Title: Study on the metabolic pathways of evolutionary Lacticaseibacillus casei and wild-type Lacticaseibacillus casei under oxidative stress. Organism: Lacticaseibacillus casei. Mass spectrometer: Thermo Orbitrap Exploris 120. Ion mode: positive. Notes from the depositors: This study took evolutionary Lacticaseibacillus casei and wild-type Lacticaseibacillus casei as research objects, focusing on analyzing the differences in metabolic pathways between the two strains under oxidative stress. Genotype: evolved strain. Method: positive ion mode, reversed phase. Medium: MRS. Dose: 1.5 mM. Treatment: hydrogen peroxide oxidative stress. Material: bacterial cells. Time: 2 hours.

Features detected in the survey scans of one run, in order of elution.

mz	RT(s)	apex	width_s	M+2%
100.0110	441	5.5e6	1	-
112.5173	441	4.6e6	2	-
184.0015	441	4.1e6	4	-
158.9860	441	4.0e6	4	-
93.5032	441	3.4e6	5	-
119.5279	441	3.1e6	3	-
291.8895	441	2.8e6	3	-
161.9694	441	1.9e6	4	-
94.0450	442	1.3e7	3	-
156.9905	442	9.0e6	4	-
125.9861	442	8.7e6	1	-
73.5318	442	8.6e6	3	-
226.0119	442	7.7e6	4	44
122.5470	442	5.9e6	1	-
332.9162	442	4.8e6	3	-
101.5086	442	3.5e6	4	-
133.0331	442	3.2e6	4	-
208.0150	442	3.0e6	2	-
190.9781	442	2.4e6	3	-
95.0437	442	2.3e6	2	-
101.0117	442	2.1e6	2	-
110.0230	442	2.0e6	3	-
132.0350	442	9.6e6	4	-
142.9911	442	5.4e6	3	-
70.9913	442	3.4e6	4	-
98.0135	442	2.7e6	4	-
185.9832	442	9.4e6	3	-
181.9881	442	4.3e6	3	-
157.9884	442	2.5e6	3	-
144.9567	442	2.1e6	3	-
125.9862	442	1.4e7	3	-
115.9641	442	2.5e6	4	-
110.5415	442	2.2e6	3	-
82.0222	443	1.3e7	2	-
83.5170	443	4.9e6	3	-
70.0126	443	4.1e6	4	-
285.9105	443	2.5e6	6	-
82.0191	443	2.3e6	3	-
195.9933	443	4.4e6	5	-
123.0487	443	2.0e6	3	-
